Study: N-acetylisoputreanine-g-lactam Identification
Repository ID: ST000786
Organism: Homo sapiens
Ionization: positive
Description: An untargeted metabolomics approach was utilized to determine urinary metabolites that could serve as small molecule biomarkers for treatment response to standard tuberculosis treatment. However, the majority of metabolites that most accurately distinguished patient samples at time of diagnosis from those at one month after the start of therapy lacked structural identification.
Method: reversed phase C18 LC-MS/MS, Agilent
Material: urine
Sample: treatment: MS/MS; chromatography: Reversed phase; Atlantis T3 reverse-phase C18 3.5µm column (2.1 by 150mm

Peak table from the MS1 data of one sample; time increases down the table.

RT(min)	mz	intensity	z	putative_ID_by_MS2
2.75	360.155	1.3e5	1
2.75	264.122	9.8e4	1
2.75	325.118	9.0e4	1
2.81	293.103	2.5e5	1
2.81	176.106	2.5e5	-
2.84	229.123	8.9e5	1
2.84	118.088	5.1e5	1
2.84	72.082	2.0e5	1
2.84	248.116	1.4e5	-
2.84	103.040	8.1e4	-
2.91	158.047	9.9e4	-
2.91	201.162	8.1e4	1
2.94	124.041	4.0e6	1
2.94	246.112	7.7e4	-
2.97	143.120	8.4e5	-
2.97	242.019	1.8e5	1
2.97	210.064	1.3e5	-
2.97	193.037	1.1e5	-
2.97	175.026	1.0e5	-
3.00	138.068	6.3e5	1
3.00	148.099	3.9e5	-
3.00	173.094	1.5e5	-
3.03	160.135	4.0e5	1
3.06	277.097	1.2e5	1
3.13	86.097	5.5e5	1
3.13	174.090	2.6e5	-
3.13	144.105	1.3e5	-
3.13	169.135	7.9e4	1
3.19	259.097	4.7e5	1
3.25	203.142	2.1e5	1
3.29	141.068	2.1e5	-
3.29	231.173	1.4e5	-
3.29	130.088	1.2e5	1
3.29	192.035	8.3e4	-
3.32	212.106	7.9e5	1
3.35	318.134	7.7e4	1
3.38	154.099	1.8e5	-
3.41	212.007	9.9e4	1
3.48	144.104	1.2e6	1
3.55	204.127	4.1e6	1
3.55	146.096	3.8e5	1
3.59	133.062	6.6e5	1
3.59	115.052	2.6e5	-
3.59	90.056	1.2e5	-
3.63	181.055	4.0e5	1
3.63	143.119	1.1e5	-	C7H15N2O+
3.69	104.072	2.7e5	1
3.69	62.060	8.2e4	1
3.72	175.110	1.0e5	-
3.75	217.158	8.2e5	1
3.75	189.126	5.3e5	1
3.75	675.255	8.3e4	1
3.79	162.078	1.1e5	-
3.82	150.060	1.1e5	-
3.85	156.042	8.5e4	-
3.94	180.080	3.3e6	1
3.94	138.067	1.1e5	-
3.94	283.046	8.5e4	-
3.94	158.119	8.5e4	1
3.98	217.134	1.1e6	1
4.01	145.135	1.3e5	-
4.07	203.143	2.1e6	1
4.13	189.090	2.6e5	-
4.20	229.159	1.9e6	1
4.20	175.146	1.4e5	-
4.20	357.054	1.2e5	1
4.23	278.126	8.4e4	1
4.26	176.058	2.2e5	-
4.32	193.100	1.1e5	-
4.32	168.068	7.5e4	-
4.35	142.088	6.4e5	1
4.39	115.051	4.1e5	-
4.39	247.096	2.8e5	1
4.42	269.129	7.4e5	1
4.51	177.084	9.3e4	-
4.54	139.052	5.0e5	1
4.54	133.062	7.5e4	-
4.61	256.108	2.1e5	1
4.61	116.072	1.6e5	-
4.61	180.088	9.1e4	-
4.77	245.081	1.5e6	1
4.77	209.059	4.6e5	1
4.77	155.047	1.3e5	-
4.77	179.047	1.1e5	-
4.77	267.062	9.0e4	-
4.80	254.092	1.5e5	-
4.96	168.031	5.6e5	1
4.96	150.020	2.0e5	1
4.96	124.041	8.3e4	-
4.96	261.148	7.9e4	1
4.99	146.119	4.6e5	1
5.08	226.085	6.0e5	1
5.08	451.164	2.9e5	1
5.08	112.051	1.3e5	1
5.21	114.061	2.3e5	1
5.33	210.064	1.1e6	1
5.33	193.037	6.6e5	1
5.33	175.026	6.5e5	-
5.33	129.020	2.3e5	-
5.33	215.019	2.0e5	1
5.33	147.030	1.6e5	-
5.33	139.004	8.7e4	-
5.33	157.016	8.6e4	-
5.40	188.104	1.5e5	1
5.46	190.120	1.7e5	1
5.49	230.144	1.1e5	-
5.59	150.060	3.3e5	1
5.59	86.061	1.9e5	1
5.65	130.052	1.1e6	1
5.76	215.141	7.5e4	-
5.85	162.078	3.1e5	1
6.01	86.097	1.6e5	1
6.02	170.084	6.4e5	1
6.02	132.103	4.7e5	1
6.13	193.037	2.2e5	1
6.14	210.064	4.1e5	1
6.14	175.026	2.1e5	1
6.14	126.067	1.0e5	-
6.16	258.112	1.4e5	1
6.16	215.019	9.0e4	1
6.19	223.023	8.5e4	-
6.20	130.051	2.1e5	1
6.25	262.132	3.1e5	1
6.30	167.083	8.2e4	-
6.32	118.087	2.1e5	1
6.39	147.078	1.1e5	1
6.43	141.031	6.4e5	1
6.43	123.020	4.0e5	-
6.48	139.052	1.3e5	1
6.49	132.104	1.1e6	1
6.50	86.097	3.6e5	1
6.54	100.076	1.3e5	-
6.66	337.068	1.4e5	-
6.70	169.038	1.1e6	1
6.78	116.072	3.1e5	1
6.85	166.075	1.4e6	1
6.87	137.048	9.6e5	1
6.97	140.047	1.0e5	-
7.02	141.031	2.3e5	1
7.02	123.020	1.4e5	-
7.06	225.090	9.9e4	-
7.15	190.073	1.5e5	1
7.23	146.119	7.5e4	1
7.25	181.064	2.0e6	1
7.33	121.068	1.8e5	1
7.33	138.092	1.1e5	1
7.43	160.110	6.1e5	1
7.47	226.132	2.6e5	1
7.47	163.062	8.8e4	-
7.47	269.143	8.1e4	1
7.48	170.062	7.5e5	-
7.48	187.085	1.3e5	1
7.48	171.054	1.1e5	-
7.48	153.031	8.6e4	1
7.53	204.136	9.2e4	-
7.66	282.125	1.3e6	-
7.66	150.079	9.6e4	1
7.66	235.122	9.1e4	-
7.67	283.124	2.6e5	1
7.70	240.111	1.6e5	-
7.72	205.074	4.7e5	1
7.72	159.031	3.1e5	1
7.72	141.020	9.4e4	-
7.99	201.090	8.6e4	-
8.01	182.084	1.1e6	1
8.01	218.116	2.1e5	1
8.05	165.056	1.7e5	-
8.05	136.077	1.1e5	-
8.40	116.072	4.9e5	1
8.41	98.061	2.5e5	-
8.42	231.149	1.0e5	1
8.47	346.130	2.6e5	1
8.51	173.055	1.3e5	1
8.58	202.121	1.5e5	-
8.61	191.058	1.9e5	-
8.63	141.043	1.9e5	-
8.65	140.048	1.6e6	-
8.66	123.020	3.5e5	-
8.75	114.067	1.1e5	1
8.76	175.026	1.0e5	1
8.78	261.102	1.8e5	1
8.80	157.015	1.1e5	1
8.96	259.107	1.6e5	1
8.99	153.042	3.2e5	1
9.13	147.049	1.7e5	1
9.14	164.076	1.9e5	1
9.17	228.080	3.2e5	1
9.25	230.188	1.9e5	1
9.61	218.142	2.3e5	1
9.69	265.169	1.2e5	1
9.85	322.082	3.2e5	1
9.86	204.137	2.6e5	-
10.10	219.174	3.8e5	-
10.44	241.158	1.3e5	1
10.55	107.025	1.6e5	-
10.55	166.074	1.2e5	1
10.56	125.036	6.9e5	1
10.68	221.096	6.3e5	1
10.68	203.084	3.3e5	1
10.73	240.112	1.2e5	-
10.82	174.126	6.7e5	-
10.95	322.081	9.4e4	1
11.45	182.069	1.7e5	1
11.60	113.061	8.0e4	-
12.24	154.088	7.8e4	1
12.27	234.046	2.8e5	1
12.95	262.042	4.1e5	1
12.95	523.076	1.3e5	1
12.95	182.083	1.3e5	-
13.06	174.127	1.1e6	1
13.21	146.083	8.4e5	1
13.21	86.061	5.7e5	1
13.21	128.072	1.7e5	1
13.33	276.149	9.9e5	1
13.45	258.112	1.9e5	1
13.46	112.052	2.7e5	1
13.46	515.217	1.5e5	1
13.54	260.153	2.3e5	1
13.55	245.165	3.6e5	1
13.56	222.083	1.9e5	1
13.74	229.158	2.0e5	-
13.79	230.144	1.5e5	1
13.79	277.089	1.3e5	1
13.86	385.134	9.1e4	1
13.93	262.170	8.0e5	1
14.06	273.070	2.4e5	1
14.10	379.214	1.1e6	1
14.13	124.052	6.5e5	-
14.20	144.067	1.7e5	1
14.20	290.139	1.1e5	1
14.29	153.068	9.6e5	-
14.29	136.041	1.0e5	1
14.37	286.133	8.4e4	1
14.41	268.169	1.6e5	1
14.42	146.082	1.0e5	1
14.44	151.063	7.6e4	1
14.56	154.062	3.0e5	-
14.56	137.036	1.1e5	-
14.57	209.095	4.6e5	1
14.57	192.068	1.3e5	1
14.57	229.194	1.2e5	1
14.57	321.086	1.1e5	1
14.58	145.052	1.1e5	-
14.67	224.131	2.2e5	1
14.71	215.178	9.6e4	1
14.71	316.226	7.5e4	1
14.72	217.122	1.1e6	1
14.72	199.110	1.1e5	-
14.72	271.096	1.1e5	1
14.76	239.104	2.0e5	-
14.76	455.217	1.2e5	1
14.77	153.068	3.2e6	1
14.77	307.126	7.8e4	-
14.84	233.189	1.6e5	1
14.99	212.095	1.2e5	1
15.01	127.040	9.8e4	-
15.04	101.061	7.4e5	1
15.07	119.072	3.7e5	-
15.08	61.040	7.9e5	1
15.09	136.098	1.0e5	1
15.10	59.050	1.5e5	1
15.15	184.063	3.3e6	1
15.17	148.041	8.2e4	-
15.25	166.089	3.4e6	1
15.25	120.082	8.1e5	-
15.25	265.144	6.7e5	1
15.25	413.198	2.3e5	1
15.25	121.081	9.8e4	-
15.28	232.133	7.3e5	1
15.28	215.107	1.4e5	1
15.28	276.148	1.1e5	1
15.30	220.182	5.7e5	1
15.31	383.234	9.0e4	1
15.33	152.109	1.2e6	1
15.35	134.098	1.1e6	1
15.37	254.164	2.0e5	1
15.43	257.117	3.3e5	1
15.49	403.153	2.4e5	1
15.50	326.092	2.1e5	1
15.51	231.174	3.3e5	1
15.52	245.153	1.1e5	1
15.53	268.169	1.8e5	1
15.56	130.052	9.2e4	-
15.56	220.067	8.3e4	-
15.58	100.079	2.1e6	1
15.60	247.133	4.3e5	-
15.64	221.191	9.1e6	1
15.64	221.458	2.0e5	1
15.64	116.108	1.9e5	1
15.64	221.502	1.7e5	-
15.64	137.047	1.1e5	-
15.64	221.635	8.9e4	-
15.64	132.103	7.8e4	1
15.64	221.678	7.7e4	-
15.69	447.113	1.6e5	1
15.72	367.157	1.2e6	1
15.80	217.122	4.6e5	1
15.89	238.158	1.2e5	-
15.92	232.159	2.7e6	1
15.94	309.196	1.1e5	1
16.02	375.121	1.2e5	1
16.06	384.129	2.0e5	1
16.07	183.115	2.0e5	1
16.10	711.230	2.3e5	1
16.12	350.089	7.5e4	-
16.14	152.073	1.8e6	1
16.14	655.212	1.3e6	1
16.14	328.109	1.1e6	1
16.14	345.136	1.0e6	1
16.14	479.175	9.4e4	1
16.15	388.142	8.5e5	1
16.15	427.213	1.3e5	1
16.15	373.166	8.3e4	1
16.23	271.097	6.8e5	1
16.24	509.171	2.9e5	1
16.24	268.170	1.6e5	-
16.26	479.208	1.8e5	1
16.27	290.165	7.8e5	1
16.27	182.070	2.4e5	-
16.31	134.098	1.2e6	1
16.34	330.066	1.0e5	1
16.37	241.097	3.3e5	-
16.45	247.206	9.5e5	1
16.45	218.141	1.2e5	-
16.47	327.244	2.2e5	1
16.52	183.054	4.7e5	1
16.52	154.052	1.0e5	1
16.63	384.129	7.3e5	1
16.63	290.165	6.7e5	1
16.64	216.083	1.5e5	1
16.68	173.131	1.7e5	1
16.80	316.139	8.0e4	1
16.85	252.174	1.5e5	1
16.88	326.151	5.0e5	1
16.88	194.106	8.2e4	1
16.90	169.099	1.3e5	-
16.90	167.058	7.7e4	1
16.91	250.098	1.5e5	1
16.96	154.052	1.3e5	-
16.96	136.042	1.0e5	1
16.97	211.111	8.8e4	-
16.98	302.164	8.8e4	1
16.99	423.238	8.4e4	1
17.04	170.047	5.0e5	1
17.07	242.190	1.6e5	1
17.07	285.087	1.3e5	1
17.07	153.043	1.1e5	-
17.07	127.076	1.1e5	-
17.07	245.099	1.0e5	1
17.07	145.087	9.3e4	-
17.13	346.227	1.6e5	1
17.16	316.137	1.7e5	1
17.19	178.092	1.3e5	1
17.22	158.083	8.5e4	-
17.26	366.119	1.8e6	1
17.26	349.092	1.1e6	1
17.26	298.120	8.0e5	1
17.26	731.230	4.2e5	1
17.26	166.075	2.8e5	1
17.26	663.229	1.8e5	1
17.26	208.046	9.4e4	1
17.29	560.188	7.5e4	1
17.32	195.080	8.8e5	1
17.32	120.046	5.0e5	-
17.35	648.219	3.1e5	1
17.35	211.074	1.2e5	1
17.35	636.190	1.1e5	1
17.35	303.075	1.0e5	1
17.38	271.080	9.6e5	1
17.38	151.064	6.8e5	1
17.38	283.108	5.6e5	1
17.38	565.208	1.6e5	1
17.38	553.179	1.2e5	1
17.48	227.106	3.8e5	1
17.48	231.137	2.1e5	1
17.48	413.130	1.9e5	1
17.51	182.059	2.9e5	-
17.54	441.178	1.6e5	1
17.54	252.174	1.6e5	-
17.57	100.077	4.6e5	-
17.57	208.075	4.3e5	1
17.57	167.059	3.8e5	1
17.57	160.099	3.7e5	1
17.57	276.185	1.8e5	-
17.57	142.088	9.4e4	1
17.60	396.156	1.4e5	1
17.67	250.158	2.1e5	1
17.73	298.120	3.5e5	1
17.73	166.074	1.6e5	-
17.79	166.125	6.3e5	1
17.79	334.191	2.3e5	1
17.83	148.114	3.1e5	1
17.86	290.165	1.6e6	1
17.86	255.101	1.1e5	1
17.86	274.122	9.0e4	1
17.89	531.189	8.4e4	1
17.95	154.052	4.5e5	1
17.98	279.138	2.2e5	1
18.05	281.118	3.9e5	1
18.05	247.122	8.2e4	-
